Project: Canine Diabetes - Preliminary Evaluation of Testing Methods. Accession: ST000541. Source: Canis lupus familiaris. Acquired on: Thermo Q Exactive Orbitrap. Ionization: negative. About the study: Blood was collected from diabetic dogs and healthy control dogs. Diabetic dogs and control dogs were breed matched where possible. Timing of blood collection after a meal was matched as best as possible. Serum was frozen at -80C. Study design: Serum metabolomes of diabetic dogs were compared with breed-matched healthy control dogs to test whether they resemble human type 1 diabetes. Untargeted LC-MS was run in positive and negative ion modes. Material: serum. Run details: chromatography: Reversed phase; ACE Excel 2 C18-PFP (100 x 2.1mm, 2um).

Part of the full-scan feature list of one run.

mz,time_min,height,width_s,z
410.0987,0.76,6.4e5,2,-
403.0822,0.76,3.7e5,2,-
128.0354,0.76,3.7e5,3,-
225.9864,0.76,2.8e5,2,-
156.8953,0.76,6.7e5,3,-
82.9536,0.76,5.8e5,3,-
170.9968,0.76,5.2e5,2,-
351.0739,0.76,3.2e5,1,-
144.8696,0.76,2.8e5,3,-
294.0515,0.77,5.2e5,2,-
297.0734,0.77,4.0e5,1,-
140.9862,0.77,3.7e5,2,-
206.0016,0.77,3.3e5,2,-
275.0216,0.77,2.8e5,1,-
382.1037,0.77,2.8e5,2,-
84.9507,0.77,2.4e5,2,-
131.9986,0.77,4.1e5,2,-
146.8667,0.77,3.4e5,4,-
167.0122,0.77,3.3e5,4,-
252.0660,0.77,2.9e5,2,-
168.9812,0.77,2.8e5,2,-
100.9878,0.77,2.2e5,1,-
307.1152,0.77,3.6e5,2,-
94.9804,0.77,2.3e5,1,-
223.9945,0.77,2.0e5,1,-
205.0836,0.77,2.8e5,2,-
354.1513,0.77,2.5e5,1,-
302.0059,0.77,1.7e5,1,-
197.0552,0.77,9.6e4,1,-
250.0939,0.77,8.6e4,2,-
188.0251,0.78,6.4e5,1,-
290.0059,0.78,5.6e5,2,-
221.9976,0.78,4.5e5,2,-
235.0625,0.78,4.2e5,1,-
278.0560,0.78,3.7e5,2,-
175.0850,0.78,2.8e5,2,-
166.0346,0.78,2.4e5,2,-
254.0142,0.78,2.4e5,2,-
221.9505,0.78,2.3e5,2,-
280.1036,0.78,2.3e5,2,-
178.0293,0.78,2.3e5,2,-
172.0729,0.78,2.3e5,2,-
393.1196,0.78,2.1e5,1,-
247.0408,0.78,1.8e5,2,-
437.0416,0.78,1.6e5,1,-
152.0231,0.78,1.4e5,1,-
429.1256,0.78,8.5e4,1,-
158.8925,0.78,7.8e4,2,-
283.9879,0.78,7.3e4,1,-
333.0590,0.78,5.3e5,3,-
287.9912,0.78,4.9e5,1,-
285.9936,0.78,4.8e5,1,-
233.0107,0.78,4.6e5,2,-
182.9501,0.78,3.9e5,2,-
306.9681,0.78,3.6e5,1,-
202.0120,0.78,3.3e5,2,-
349.1838,0.78,2.5e5,1,-
335.0231,0.78,2.3e5,2,-
346.0911,0.78,2.1e5,2,-
166.0177,0.78,2.1e5,2,-
204.9794,0.78,2.0e5,1,-
139.0069,0.78,1.9e5,2,-
184.9470,0.78,1.7e5,1,-
201.9652,0.78,4.6e5,3,-
350.0902,0.78,4.4e5,1,-
187.0189,0.78,3.1e5,4,-
332.0652,0.78,2.8e5,2,-
286.0661,0.78,2.7e5,1,-
194.9858,0.78,2.5e5,2,-
162.0486,0.78,2.3e5,5,-
371.1124,0.78,1.7e5,1,-
435.0440,0.78,1.6e5,2,-
349.0942,0.78,1.5e5,1,-
304.0475,0.78,1.4e5,1,-
175.0472,0.78,1.4e5,1,-
343.0895,0.78,1.2e5,2,-
190.0722,0.78,1.2e5,3,-
187.1199,0.78,1.1e5,1,-
196.9863,0.78,6.7e4,1,-
201.8021,0.79,3.7e5,2,-
333.9790,0.79,3.3e5,1,-
136.8773,0.79,2.0e5,1,-
335.0567,0.79,1.7e5,3,-
125.0245,0.79,1.6e5,8,-
204.9054,0.79,1.5e5,1,-
196.0287,0.79,1.4e5,3,-
198.8400,0.79,1.3e5,1,-
227.0663,0.79,1.1e5,3,-
143.0463,0.79,1.1e5,2,-
212.0237,0.79,1.0e5,1,-
148.9437,0.79,6.1e5,3,-
138.8753,0.79,2.0e5,2,-
366.0573,0.79,1.8e5,1,-
247.0070,0.79,1.6e5,3,-
79.9567,0.79,1.4e5,1,-
250.9719,0.79,1.4e5,2,-
253.0496,0.79,1.3e5,2,-
356.1197,0.79,1.0e5,1,-
194.0493,0.79,9.8e4,2,-
387.0404,0.79,9.3e4,1,-
267.9653,0.79,9.0e4,1,-
164.8361,0.79,6.2e5,3,-
264.0835,0.79,3.8e5,2,-
431.1041,0.79,3.5e5,2,-
149.0092,0.79,3.3e5,6,-
154.9189,0.79,3.0e5,6,-
271.0675,0.79,2.4e5,1,-
193.8154,0.79,1.8e5,2,-
134.0127,0.79,1.5e5,1,-
238.9608,0.79,1.4e5,2,-
196.8427,0.79,1.2e5,1,-
332.1325,0.79,1.1e5,1,-
252.9693,0.79,1.0e5,1,-
311.0740,0.79,1.0e5,2,-
202.9694,0.79,9.4e4,11,-
166.0288,0.80,4.4e5,2,-
112.0153,0.80,2.2e5,2,-
213.9848,0.80,1.8e5,3,-
74.9613,0.80,1.7e5,2,-
368.0514,0.80,1.6e5,2,-
485.1300,0.80,1.6e5,2,-
154.9284,0.80,1.2e5,3,-
272.9536,0.80,1.2e5,2,-
90.0274,0.80,1.2e5,2,-
344.0766,0.80,1.1e5,2,-
111.0198,0.80,1.1e5,2,-
158.8468,0.80,9.0e4,2,-
145.0506,0.80,7.7e4,1,-
246.0462,0.80,7.6e4,1,-
198.8885,0.80,7.6e4,2,-
188.0314,0.80,4.5e5,2,-
132.8680,0.80,3.4e5,10,-
266.9811,0.80,2.9e5,2,-
214.0389,0.80,1.7e5,3,-
208.0543,0.80,1.3e5,9,-
194.0101,0.80,1.2e5,2,-
312.0895,0.80,1.1e5,2,-
121.9440,0.80,1.0e5,3,-
487.1277,0.80,8.9e4,1,-
115.9988,0.80,8.8e4,3,-
118.9518,0.80,8.3e4,1,-
212.0330,0.80,8.0e4,1,-
121.0294,0.80,7.6e4,1,-
283.1049,0.80,7.5e4,2,-
225.0252,0.80,6.0e5,3,-
702.2941,0.80,2.2e5,2,1
220.0318,0.80,2.2e5,1,-
155.0213,0.80,2.1e5,2,-
351.0575,0.80,1.8e5,2,-
544.2507,0.80,1.7e5,2,-
585.2152,0.80,1.3e5,1,-
468.1355,0.80,1.2e5,1,-
148.0252,0.80,9.7e4,3,-
819.3717,0.80,8.1e4,1,-
255.0142,0.80,7.4e4,2,-
598.2683,0.80,7.4e4,1,-
202.0831,0.80,6.8e4,1,-
72.9925,0.81,6.2e5,57,-
140.0101,0.81,3.7e5,3,-
102.0558,0.81,3.3e5,3,-
119.9471,0.81,3.1e5,2,-
156.0293,0.81,2.7e5,3,-
88.9650,0.81,1.9e5,4,-
427.1702,0.81,1.1e5,1,-
144.0384,0.81,8.5e4,5,-
132.9465,0.81,7.6e4,4,-
936.4504,0.81,7.0e4,1,-
398.0933,0.81,1.5e5,3,-
310.0775,0.81,3.0e5,3,-
216.9392,0.81,9.3e4,9,-
315.0799,0.81,8.5e4,1,-
387.1140,0.82,1.3e5,2,-
175.0721,0.82,1.3e5,3,-
200.0331,0.82,1.2e5,2,-
240.9975,0.82,1.0e5,2,-
136.8629,0.82,1.0e5,8,-
290.0281,0.82,9.4e4,2,-
84.9507,0.82,4.2e5,3,-
228.0641,0.82,1.9e5,2,-
140.9128,0.82,1.2e5,2,-
296.1127,0.82,1.2e5,2,-
178.0398,0.82,1.1e5,2,-
220.0826,0.82,8.2e4,2,-
135.0708,0.82,7.7e4,2,-
332.0901,0.82,7.5e4,1,-
230.0617,0.82,6.8e4,2,-
102.0276,0.82,6.6e4,3,-
184.0745,0.82,4.9e5,2,-
189.0880,0.82,1.9e5,2,-
310.1145,0.82,1.8e5,1,-
186.0714,0.82,1.6e5,2,-
266.0878,0.82,1.2e5,3,-
235.0095,0.83,3.6e5,4,-
349.0719,0.83,7.4e4,2,-
194.1033,0.83,4.4e5,2,-
152.9864,0.83,3.5e5,3,-
253.0199,0.83,2.0e5,3,-
194.9314,0.83,1.1e5,2,-
285.0826,0.83,7.5e4,2,-
110.9756,0.83,6.2e5,3,-
157.0119,0.83,4.5e5,3,-
273.1205,0.83,3.3e5,2,-
114.0196,0.84,3.1e5,5,-
89.0100,0.84,2.0e5,5,-
162.9773,0.84,1.8e5,2,-
387.0781,0.84,1.3e5,3,-
632.2041,0.84,8.2e4,4,-
216.0099,0.84,7.7e4,2,-
201.9686,0.84,1.9e5,22,-
173.0074,0.84,1.2e5,2,-
210.0078,0.84,9.5e4,3,-
286.9551,0.84,9.5e4,3,-
131.0099,0.84,9.1e4,2,-
290.9670,0.84,7.6e4,3,-
318.9918,0.84,3.0e5,3,1
264.1094,0.84,1.5e5,3,-
304.9817,0.84,1.3e5,4,-
127.0514,0.84,1.1e5,3,-
239.0410,0.84,1.1e5,3,-
100.0400,0.84,7.6e4,2,-
211.0280,0.85,1.6e5,2,-
340.9736,0.85,1.5e5,3,-
236.9705,0.85,8.2e4,3,-
216.9965,0.85,7.9e4,1,-
249.9573,0.85,7.1e4,3,-
316.7389,0.85,6.9e4,3,-
164.9272,0.85,4.2e5,5,-
171.0429,0.85,3.7e5,2,-
275.0536,0.85,2.7e5,3,-
329.0726,0.85,2.1e5,2,1
355.0880,0.85,1.7e5,7,-
173.0400,0.85,1.3e5,2,-
239.0770,0.85,1.1e5,2,-
278.0456,0.85,9.1e4,2,-
259.9858,0.85,8.5e4,3,-
128.0467,0.85,8.5e4,2,-
273.0055,0.85,7.8e4,2,-
136.9323,0.85,7.5e4,4,-
424.9198,0.85,7.2e4,4,-
181.0717,0.85,3.4e5,2,-
203.0672,0.85,9.9e4,3,-
114.0560,0.85,9.8e4,2,-
232.9746,0.85,9.8e4,3,-
334.9564,0.85,9.4e4,3,-
326.9629,0.85,8.0e4,3,-
296.0745,0.85,7.7e4,2,-
271.0086,0.86,2.6e5,2,-
178.8841,0.86,2.0e5,8,-
143.0462,0.86,1.6e5,3,-
166.9244,0.86,1.3e5,5,-
245.0059,0.86,1.1e5,3,-
317.0391,0.86,3.8e5,2,1
255.0348,0.86,1.3e5,2,-
370.0704,0.86,1.3e5,7,-
142.9960,0.86,8.4e4,2,-
252.9070,0.86,7.9e4,3,-
285.0133,0.86,7.9e4,2,-
132.9673,0.86,7.6e4,3,-
204.9795,0.86,6.9e4,3,-
312.9425,0.86,4.0e5,6,1
401.0934,0.86,3.1e5,3,1
347.0747,0.86,2.4e5,5,1
118.9421,0.86,1.5e5,7,-
418.9030,0.86,1.1e5,3,-
258.9237,0.86,8.2e4,4,-
132.9951,0.86,7.3e4,6,-
231.9552,0.86,6.9e4,5,-
287.0518,0.87,1.4e5,3,-
159.0775,0.87,1.2e5,3,-
279.0833,0.87,8.9e4,2,-
194.9968,0.87,1.9e5,3,-
357.1037,0.87,1.9e5,3,1
387.1143,0.87,1.5e5,3,1
89.0751,0.87,9.5e4,3,-
311.0980,0.87,8.7e4,2,-
110.0246,0.88,7.6e4,53,-
210.0439,0.88,7.6e4,3,-
276.0659,0.88,3.0e5,3,1
216.9920,0.88,1.8e5,3,-
173.0023,0.88,1.4e5,3,-
133.9917,0.88,1.3e5,3,-
291.0333,0.88,6.7e4,3,-
154.0622,0.89,8.4e4,3,-
88.9013,0.89,7.7e4,2,-
259.0569,0.89,6.8e4,3,-
367.1056,0.89,6.7e4,3,-
215.1400,0.89,1.2e5,2,-
177.0040,0.89,1.1e5,4,-
267.0720,0.89,8.3e4,4,-
188.0207,0.89,6.3e5,3,-
133.0811,0.89,3.0e5,2,-
283.1136,0.89,2.6e5,2,-
190.0178,0.89,2.3e5,3,-
150.0230,0.89,1.6e5,3,-
310.1255,0.89,1.3e5,2,-
149.0025,0.89,1.1e5,3,-
249.9911,0.89,8.1e4,3,-
91.0586,0.89,8.0e4,2,-
274.1044,0.90,5.7e5,3,1
242.0394,0.90,3.7e5,2,-
261.1315,0.90,3.5e5,2,1
220.0574,0.90,2.8e5,2,-
297.1080,0.90,2.8e5,2,1
351.1270,0.90,8.1e4,2,-
131.0593,0.90,7.9e4,2,-
250.0108,0.90,7.4e4,2,-
310.0528,0.90,1.8e5,2,1
134.0283,0.90,1.3e5,2,-
260.0199,0.90,1.9e5,3,-
152.0438,0.90,1.2e5,2,-
220.0825,0.91,1.5e5,3,-
186.9554,0.91,1.4e5,3,-
290.0880,0.91,1.4e5,4,-
88.8991,0.91,8.3e4,5,-
364.0996,0.91,7.8e4,3,-
88.9654,0.91,2.0e5,19,-
246.0627,0.91,8.7e4,2,-
288.1059,0.91,8.6e4,1,-
243.0275,0.91,1.9e5,2,-
253.0569,0.91,9.8e4,2,-
300.0813,0.91,6.7e4,2,-
130.9985,0.92,9.6e4,4,-
256.0915,0.92,8.6e4,3,-
285.0138,0.92,7.3e4,2,-
225.0214,0.92,2.5e5,2,-
112.0516,0.92,1.9e5,2,-
145.0982,0.92,1.5e5,4,-
278.0995,0.92,1.3e5,3,-
380.0832,0.92,1.3e5,3,-
114.0309,0.92,1.0e5,2,-
224.0806,0.92,1.0e5,3,-
148.0285,0.92,8.0e4,1,-
158.0336,0.92,6.9e4,2,-
291.1674,0.92,2.4e5,1,-
182.0458,0.92,2.4e5,3,-
291.0581,0.92,1.5e5,2,-
233.0526,0.92,7.6e4,2,-
182.0570,0.93,1.0e5,2,-
99.0085,0.93,3.5e5,2,-
264.1087,0.93,3.2e5,2,1
318.1417,0.93,1.6e5,2,-
307.0894,0.93,1.1e5,2,-
295.0305,0.93,8.8e4,3,-
348.0595,0.94,2.2e5,3,1
349.2092,0.94,8.0e4,2,-
274.0908,0.94,2.0e5,3,1
447.1751,0.94,7.1e4,2,-
175.0247,0.94,2.3e5,2,-
368.0835,0.94,2.2e5,3,-
662.2993,0.94,1.6e5,2,1
357.1796,0.94,1.6e5,2,-
528.3137,0.94,1.4e5,2,1
452.0664,0.94,1.1e5,3,-
572.3038,0.94,1.1e5,2,1
287.0018,0.94,1.0e5,2,-
318.0802,0.94,9.8e4,2,-
613.1706,0.94,8.3e4,2,-
293.0514,0.95,5.4e5,2,1
258.0645,0.95,4.9e5,3,1
193.0353,0.95,4.4e5,3,-
263.0043,0.95,3.7e5,2,1
362.0705,0.95,2.4e5,3,-
367.2084,0.95,1.6e5,2,1
336.0611,0.95,9.5e4,3,-
264.0617,0.95,9.1e4,3,-
518.2849,0.95,8.9e4,2,1
368.1191,0.95,8.3e4,3,-
305.0123,0.95,8.1e4,4,-
509.1664,0.95,6.8e4,2,-
142.9986,0.95,5.1e5,3,1
219.0145,0.95,3.1e5,3,-
111.0087,0.95,2.4e5,3,-
197.0779,0.95,1.6e5,3,-
327.1229,0.95,1.2e5,2,-
468.0307,0.95,9.8e4,3,-
252.0976,0.95,8.1e4,3,-
417.1179,0.95,8.0e4,2,-
245.0412,0.95,7.3e4,3,-
280.1400,0.96,3.7e5,3,-
227.9997,0.96,1.1e5,4,-
311.0619,0.96,6.2e5,2,1
99.0085,0.96,5.5e5,3,-
247.0629,0.96,1.7e5,3,-
334.1984,0.96,1.7e5,2,1
237.0250,0.96,1.4e5,3,-
151.0070,0.96,1.3e5,4,-
306.0276,0.96,9.0e4,3,-
277.9951,0.96,8.4e4,3,-
355.1542,0.96,7.7e4,2,-
445.1497,0.96,7.1e4,2,-
284.0445,0.96,6.9e4,3,-
241.0806,0.96,2.1e5,3,-
145.0143,0.96,8.4e4,6,-
289.0312,0.97,8.3e4,2,-
292.0310,0.97,8.0e4,3,-
285.0704,0.97,8.9e4,2,-
307.0533,0.97,2.3e5,2,-
231.0515,0.97,7.5e4,2,-
102.0195,0.98,3.5e5,3,-
278.0627,0.98,1.0e5,3,-
